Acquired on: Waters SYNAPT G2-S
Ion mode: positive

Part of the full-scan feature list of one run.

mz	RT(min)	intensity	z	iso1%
170.130	24.23	2.7e2	-	-
331.215	24.23	2.1e2	-	-
158.012	24.26	3.4e2	-	-
104.071	24.26	2.8e2	-	-
492.282	24.26	2.2e2	-	-
463.248	24.27	1.9e2	-	-
175.625	24.27	4.1e2	-	-
125.107	24.28	1.9e2	-	-
274.183	24.28	3.0e2	-	-
345.277	24.28	2.3e2	-	-
477.260	24.28	2.0e2	-	-
205.664	24.29	2.5e2	-	-
176.127	24.29	2.3e2	-	-
171.113	24.30	2.4e2	-	-
421.234	24.30	2.0e2	-	-
558.315	24.30	1.9e2	-	-
492.281	24.31	2.6e2	-	-
333.148	24.31	2.1e2	-	-
448.254	24.32	2.6e2	-	-
244.642	24.32	2.3e2	-	-
449.250	24.32	2.0e2	-	-
331.214	24.33	2.4e2	-	-
279.092	24.33	2.5e2	-	-
175.627	24.34	3.7e2	-	-
268.104	24.34	2.1e2	-	-
345.285	24.35	3.3e2	-	-
124.040	24.35	2.0e2	-	-
513.314	24.35	2.4e2	-	-
129.102	24.35	2.1e2	-	-
111.092	24.36	3.3e2	-	-
345.281	24.36	3.1e2	-	-
325.210	24.37	2.1e2	-	-
279.092	24.37	2.6e2	-	-
175.627	24.38	3.4e2	-	-
421.240	24.39	2.1e2	-	-
171.113	24.40	2.2e2	-	-
170.128	24.40	2.6e2	-	-
296.092	24.40	2.0e2	-	-
194.117	24.40	2.4e2	-	-
308.707	24.40	2.0e2	-	-
274.179	24.41	3.1e2	-	-
447.272	24.42	2.5e2	-	-
331.214	24.43	3.1e2	-	-
365.212	24.43	2.0e2	-	-
448.254	24.44	3.5e2	-	-
111.092	24.45	2.8e2	-	-
359.161	24.48	2.6e2	-	-
331.210	24.49	2.5e2	-	-
136.062	24.49	1.9e2	-	-
331.716	24.50	2.0e2	-	-
477.263	24.50	1.9e2	-	-
170.130	24.50	2.3e2	-	-
558.316	24.50	2.2e2	-	-
171.113	24.50	2.5e2	-	-
463.242	24.51	2.7e2	-	-
274.179	24.51	2.1e2	-	-
175.625	24.52	4.0e2	-	-
513.313	24.52	2.7e2	-	-
125.108	24.52	2.5e2	-	-
111.092	24.53	3.1e2	-	-
205.166	24.53	3.8e2	-	-
171.111	24.54	2.1e2	-	-
111.094	24.54	1.9e2	-	-
171.149	24.54	3.7e2	-	-
558.320	24.55	2.4e2	-	-
448.256	24.55	2.3e2	-	-
274.179	24.55	2.2e2	-	-
331.215	24.57	3.3e2	-	-
170.129	24.57	2.8e2	-	-
333.144	24.57	2.0e2	-	-
448.249	24.58	2.7e2	-	-
111.092	24.58	2.5e2	-	-
171.113	24.58	3.9e2	-	-
448.264	24.58	2.0e2	-	-
492.284	24.58	3.9e2	-	-
244.642	24.58	1.9e2	-	-
194.117	24.59	2.0e2	-	-
477.260	24.59	2.1e2	-	-
345.283	24.60	4.4e2	-	-
194.119	24.60	2.1e2	-	-
503.282	24.60	2.3e2	-	-
147.011	24.60	4.3e2	-	-
104.071	24.60	2.3e2	-	-
158.015	24.60	2.1e2	-	-
331.213	24.61	3.7e2	-	-
634.318	24.61	3.3e2	-	-
421.237	24.61	3.0e2	-	-
274.179	24.62	2.5e2	-	-
158.012	24.63	2.4e2	-	-
345.284	24.64	4.3e2	-	-
194.118	24.64	2.3e2	-	-
635.321	24.64	2.1e2	-	-
170.129	24.65	2.6e2	-	-
558.318	24.66	2.4e2	-	-
477.260	24.66	2.2e2	-	-
238.642	24.67	2.6e2	-	-
325.211	24.70	2.2e2	-	-
170.128	24.70	2.5e2	-	-
274.181	24.70	2.2e2	-	-
139.124	24.70	2.2e2	-	-
59.061	24.70	2.0e2	-	-
147.011	24.71	3.7e2	-	-
205.161	24.71	4.3e2	-	-
136.062	24.71	2.1e2	-	-
111.093	24.72	2.4e2	-	-
331.711	24.72	2.1e2	-	-
158.997	24.72	3.7e2	-	-
477.262	24.73	2.3e2	-	-
448.249	24.73	2.0e2	-	-
291.131	24.73	2.8e2	-	-
171.149	24.74	3.6e2	-	-
158.014	24.74	2.7e2	-	-
308.710	24.74	2.2e2	-	-
274.176	24.74	2.7e2	-	-
205.164	24.75	3.6e2	-	-
477.262	24.75	2.4e2	-	-
634.320	24.75	2.1e2	-	-
447.274	24.76	2.1e2	-	-
421.236	24.77	2.5e2	-	-
129.103	24.77	2.4e2	-	-
268.181	24.79	2.0e2	-	-
205.663	24.79	2.4e2	-	-
331.716	24.80	2.9e2	-	-
171.115	24.80	2.9e2	-	-
477.258	24.80	1.9e2	-	-
194.117	24.80	3.1e2	-	-
147.011	24.80	4.0e2	-	-
158.013	24.81	2.9e2	-	-
491.282	24.81	4.2e2	-	-
447.272	24.81	2.9e2	-	-
448.251	24.81	2.6e2	-	-
170.129	24.81	2.4e2	-	-
111.093	24.83	2.3e2	-	-
274.181	24.84	3.7e2	-	-
477.263	24.84	2.5e2	-	-
325.213	24.84	2.1e2	-	-
136.062	24.84	2.0e2	-	-
244.642	24.84	2.0e2	-	-
558.318	24.84	1.9e2	-	-
171.113	24.84	3.2e2	-	-
205.160	24.86	2.0e2	-	-
170.129	24.86	2.7e2	-	-
194.118	24.86	2.0e2	-	-
492.281	24.87	3.3e2	-	-
325.213	24.87	2.0e2	-	-
147.012	24.87	3.4e2	-	-
104.071	24.87	2.0e2	-	-
136.063	24.88	1.9e2	-	-
111.092	24.89	4.1e2	-	-
158.994	24.89	2.2e2	-	-
170.126	24.92	2.3e2	-	-
158.997	24.94	4.5e2	-	-
331.215	24.94	3.0e2	-	-
104.071	24.94	2.2e2	-	-
331.211	24.94	3.7e2	-	-
274.179	24.95	3.9e2	2	41
205.664	24.95	2.1e2	-	-
158.012	24.96	2.3e2	-	-
136.062	24.98	2.4e2	-	-
